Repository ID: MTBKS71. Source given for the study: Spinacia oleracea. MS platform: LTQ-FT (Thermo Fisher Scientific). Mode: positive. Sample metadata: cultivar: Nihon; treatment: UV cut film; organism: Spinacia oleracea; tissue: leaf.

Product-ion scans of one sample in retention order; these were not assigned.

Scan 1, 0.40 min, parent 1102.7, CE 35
339.2:77 391.2:56 485.1:188 486.3:260 504.2:52 505.2:52 537.2:41 607.2:116 608.2:126 632.2:42 633.3:46 647.2:275 648.2:236 665.3:887 666.3:999 746.3:44 860.3:41 874.7:45 892.6:82 893.4:66 971.2:42 989.5:67 1043.3:71 1044.3:248 1074.4:42 1083.7:140 1084.6:380

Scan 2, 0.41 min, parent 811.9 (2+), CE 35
666.2:197 666.8:87 680.2:649 681.0:364 723.0:259 727.8:56 728.6:64 736.8:999 737.5:451 788.6:215 794.0:94 995.4:53 1065.5:51 1066.5:103 1164.4:104 1165.5:227 1166.4:105 1221.5:51 1222.5:130 1223.5:77

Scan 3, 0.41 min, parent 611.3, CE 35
195.1:169 196.2:78 236.2:65 365.2:61 366.2:146 368.1:47 369.1:109 397.2:447 398.3:900 399.4:136 436.2:65 437.2:113 448.3:529 449.2:999 450.3:215 578.2:286 579.1:73 593.2:42

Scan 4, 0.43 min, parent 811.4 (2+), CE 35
308.2:46 666.1:350 666.9:75 680.1:999 680.9:139 722.6:230 723.4:71 727.7:88 736.3:723 737.0:882 788.1:250 793.2:110 994.4:64 995.5:52 1065.4:138 1066.4:78 1164.4:276 1165.4:251 1166.5:57 1221.5:142 1222.5:111 1223.5:51

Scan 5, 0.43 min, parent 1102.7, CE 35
339.1:81 391.1:54 485.2:270 486.3:239 487.2:85 504.1:57 514.1:59 607.3:95 608.4:106 633.4:44 647.2:252 648.3:212 665.2:999 666.2:989 746.2:40 891.4:53 892.3:91 893.3:54 971.3:47 989.4:48 1043.4:86 1044.5:232 1083.7:167 1084.5:270

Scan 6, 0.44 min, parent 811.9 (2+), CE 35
666.3:226 667.0:114 671.7:42 680.2:617 681.0:386 722.8:140 723.5:136 728.1:105 736.7:999 737.4:555 788.3:121 789.1:105 793.2:48 794.0:115 995.4:52 1065.4:42 1066.4:105 1067.4:46 1164.4:118 1165.5:247 1166.5:113 1221.5:48 1222.4:127 1223.5:82

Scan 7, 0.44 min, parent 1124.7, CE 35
995.5:86 1038.6:62 1065.8:195 1066.6:999 1067.6:109 1106.6:262

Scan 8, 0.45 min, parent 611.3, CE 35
195.1:147 196.2:77 236.1:77 365.3:69 366.3:145 368.3:58 369.2:94 397.2:368 398.2:890 399.2:114 436.2:66 437.2:128 448.2:435 449.2:999 450.2:156 578.3:255 579.3:57 593.1:42

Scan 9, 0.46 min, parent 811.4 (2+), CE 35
666.1:252 667.0:47 680.1:722 681.0:124 722.4:77 723.1:140 727.6:58 728.4:45 736.6:999 737.4:190 788.0:183 788.9:42 793.1:79 794.0:46 994.3:48 1065.4:92 1066.4:70 1164.4:176 1165.5:162 1166.4:52 1221.5:89 1222.5:95

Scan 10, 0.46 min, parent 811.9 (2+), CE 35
308.2:45 666.0:104 666.6:198 680.2:658 681.0:316 723.0:220 728.5:40 736.8:999 737.5:375 788.5:232 793.2:43 793.9:66 995.5:46 1065.4:64 1066.4:96 1164.4:108 1165.5:228 1166.4:80 1221.4:53 1222.5:136 1223.5:51

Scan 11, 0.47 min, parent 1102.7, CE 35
339.3:123 485.2:265 486.2:248 487.2:41 504.2:87 514.2:60 607.4:103 608.4:129 647.3:334 648.3:216 665.3:999 666.3:750 874.3:51 891.4:73 892.4:80 893.3:51 989.3:41 1043.2:43 1044.3:176 1083.7:137 1084.6:300

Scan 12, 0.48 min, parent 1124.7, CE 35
994.6:48 995.6:79 1038.6:48 1065.6:494 1066.5:999 1067.6:64 1105.6:111 1106.6:258

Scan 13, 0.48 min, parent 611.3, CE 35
195.1:153 196.1:66 236.1:70 365.2:68 366.2:132 368.2:56 369.2:98 397.2:372 398.2:848 399.2:132 436.2:60 437.2:125 448.2:412 449.2:999 450.2:193 578.2:305 579.2:55

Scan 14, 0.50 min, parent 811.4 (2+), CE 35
666.1:383 667.0:70 679.7:495 680.5:702 722.6:287 723.5:91 727.3:58 728.1:92 736.3:806 737.0:999 738.0:43 788.1:240 788.9:44 793.0:84 793.9:81 994.5:92 1065.4:129 1066.3:102 1164.4:287 1165.4:240 1166.5:64 1221.4:138 1222.4:119

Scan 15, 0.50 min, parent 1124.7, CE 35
994.6:67 995.5:89 1037.6:45 1038.6:61 1065.5:759 1066.5:999 1067.6:53 1105.6:166 1106.6:295

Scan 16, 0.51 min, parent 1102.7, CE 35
339.2:103 392.2:54 485.4:183 486.2:222 487.3:53 504.2:54 607.3:106 608.3:122 632.1:45 647.3:244 648.3:227 665.2:835 666.2:999 746.4:54 892.3:78 893.3:96 989.4:40 1043.3:48 1044.2:333 1074.4:43 1083.4:69 1084.6:354

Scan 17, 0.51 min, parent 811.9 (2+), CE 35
308.1:41 666.1:237 667.0:177 671.8:56 680.2:732 681.0:569 723.1:322 723.9:55 727.8:43 728.5:88 736.8:999 737.4:893 788.2:89 788.9:219 793.6:112 794.4:59 995.4:59 1065.3:70 1066.4:102 1067.4:59 1164.6:156 1165.5:239 1166.5:171 1221.5:55 1222.5:165 1223.5:117

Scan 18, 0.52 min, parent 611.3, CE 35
195.1:142 196.1:72 236.2:72 365.3:80 366.3:133 368.2:61 369.2:87 397.2:369 398.2:863 399.3:130 436.2:58 437.2:123 448.3:498 449.2:999 450.3:172 577.6:44 578.3:236 579.2:62

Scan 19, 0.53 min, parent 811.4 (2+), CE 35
666.1:260 666.9:53 679.8:368 680.4:315 681.0:112 722.6:164 728.1:75 736.6:999 737.5:158 788.1:165 793.2:72 793.9:45 994.4:51 1065.4:83 1066.5:61 1164.4:209 1165.4:145 1166.4:55 1221.5:97 1222.5:85

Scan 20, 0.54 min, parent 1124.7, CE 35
995.5:79 1038.6:66 1065.6:422 1066.6:999 1067.6:59 1105.7:88 1106.6:258

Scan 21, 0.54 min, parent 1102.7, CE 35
339.2:52 485.3:147 486.3:138 487.4:44 607.2:65 608.4:156 647.2:117 648.3:235 665.2:627 666.3:999 892.0:54 893.3:84 971.3:43 989.4:63 1043.9:164 1044.6:115 1084.5:337

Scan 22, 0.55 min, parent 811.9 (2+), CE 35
666.2:203 667.0:154 680.2:695 681.0:497 722.8:218 723.4:98 727.8:64 728.6:78 736.7:999 737.4:720 788.6:262 789.3:51 793.2:48 794.1:141 995.4:54 1065.5:54 1066.4:96 1067.5:50 1164.5:127 1165.5:271 1166.5:160 1167.5:42 1221.5:69 1222.5:129 1223.5:78

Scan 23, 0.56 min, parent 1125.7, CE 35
995.6:56 996.5:83 1039.6:54 1066.0:92 1066.7:435 1067.6:999 1068.7:73 1097.6:46 1106.8:106 1107.6:294

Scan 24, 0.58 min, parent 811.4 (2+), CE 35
308.1:40 666.2:235 667.0:70 679.8:154 680.4:667 681.4:55 722.7:166 723.4:56 727.9:77 736.3:222 736.9:999 788.3:166 789.2:42 793.5:102 995.4:45 1065.3:49 1066.4:71 1164.5:140 1165.5:211 1166.5:62 1221.5:71 1222.5:133 1223.5:85

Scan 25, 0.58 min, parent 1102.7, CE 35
339.1:79 357.3:72 372.2:40 485.3:227 486.2:220 487.3:85 504.3:53 607.2:144 608.3:109 632.4:47 647.2:309 648.2:223 665.2:999 666.3:935 834.1:41 891.5:51 892.3:73 893.0:92 893.6:41 971.4:103 989.5:59 1043.5:77 1044.5:299 1074.6:46 1083.4:94 1084.5:375

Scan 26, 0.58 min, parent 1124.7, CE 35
864.4:47 995.5:90 1038.5:72 1065.7:541 1066.6:999 1067.6:71 1105.7:102 1106.6:295

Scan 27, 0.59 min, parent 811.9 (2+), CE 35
665.7:50 666.6:266 680.2:617 681.0:289 723.0:238 727.8:50 728.5:63 736.8:999 737.5:387 788.6:215 793.6:106 995.4:45 1065.4:64 1066.5:86 1164.5:121 1165.5:254 1166.5:93 1221.5:47 1222.5:143 1223.5:61

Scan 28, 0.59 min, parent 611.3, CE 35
174.2:42 195.1:164 196.1:79 236.1:67 237.2:47 365.3:57 366.2:150 367.2:53 368.2:50 369.2:104 397.2:433 398.2:892 399.3:175 436.1:73 437.1:126 448.3:486 449.2:999 450.2:228 578.3:259 579.3:81

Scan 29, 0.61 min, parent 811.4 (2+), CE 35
308.3:50 666.1:354 667.0:66 671.4:40 680.0:999 680.9:205 722.6:274 723.6:57 727.9:109 736.3:795 737.0:989 788.1:216 789.0:60 792.8:62 793.6:109 994.3:81 1065.4:135 1066.4:100 1164.4:292 1165.5:207 1166.5:64 1221.5:149 1222.5:110

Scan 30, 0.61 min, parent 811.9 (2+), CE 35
666.2:161 667.1:86 680.4:732 681.5:61 722.9:155 728.0:59 737.0:999 738.0:69 788.6:187 793.6:68 794.4:50 995.4:43 1066.4:77 1164.4:66 1165.4:176 1166.5:81 1221.6:41 1222.5:85 1223.5:62

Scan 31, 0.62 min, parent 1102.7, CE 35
339.1:87 340.2:48 391.2:52 485.2:181 486.2:152 487.3:91 607.2:70 608.3:116 633.3:52 647.1:211 648.3:223 665.2:874 666.3:999 746.4:61 891.4:45 892.5:149 893.3:75 989.4:59 1044.3:352 1084.5:426

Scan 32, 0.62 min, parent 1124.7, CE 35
994.5:44 995.5:98 1038.6:55 1065.5:485 1066.5:999 1067.6:87 1105.5:118 1106.6:289

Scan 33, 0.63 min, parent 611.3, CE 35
195.1:135 196.1:85 236.2:63 365.2:53 366.3:112 368.2:58 369.2:97 397.2:401 398.2:839 399.2:115 436.2:66 437.2:113 448.2:430 449.2:999 450.2:175 578.2:215 579.2:47

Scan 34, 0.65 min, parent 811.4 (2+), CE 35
665.8:46 666.4:262 671.6:46 680.2:700 681.0:110 722.9:205 728.1:86 736.7:999 737.5:306 788.0:56 788.8:139 793.6:95 994.4:58 995.5:42 1065.4:48 1066.4:94 1164.4:94 1165.4:239 1166.5:70 1221.7:73 1222.7:126 1223.6:43

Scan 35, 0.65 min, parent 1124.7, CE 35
995.5:92 1038.6:68 1065.6:427 1066.5:999 1067.6:75 1105.6:92 1106.6:277

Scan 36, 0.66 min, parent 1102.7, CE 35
339.1:90 340.1:45 485.3:215 486.3:304 487.4:43 504.3:61 599.5:48 607.2:111 608.3:59 647.2:229 648.2:239 665.2:999 666.2:866 746.4:60 891.6:42 892.4:94 893.4:67 971.5:90 989.5:50 1043.3:79 1044.3:234 1083.6:81 1084.6:414

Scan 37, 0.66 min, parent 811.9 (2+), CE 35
308.3:41 666.1:107 666.9:188 680.1:287 680.9:692 723.3:168 724.1:47 728.1:60 728.8:41 736.8:456 737.6:999 788.7:184 789.4:86 793.9:70 794.5:112 1066.4:99 1164.7:89 1165.6:132 1166.5:173 1222.6:92 1223.5:124

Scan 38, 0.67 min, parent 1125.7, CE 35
996.6:67 1039.6:49 1066.5:148 1067.6:999 1068.6:58 1107.5:311

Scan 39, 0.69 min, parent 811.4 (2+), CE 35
308.2:43 666.2:203 666.9:41 680.2:708 680.9:213 722.8:297 727.7:57 728.5:66 736.7:999 737.4:313 788.2:178 789.1:55 793.2:83 794.2:48 1065.4:85 1066.3:99 1164.5:138 1165.5:196 1166.4:70 1221.3:55 1222.4:155 1223.5:47

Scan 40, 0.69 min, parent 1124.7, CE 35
995.6:89 1038.6:69 1065.7:395 1066.6:999 1067.7:58 1105.5:64 1106.6:269
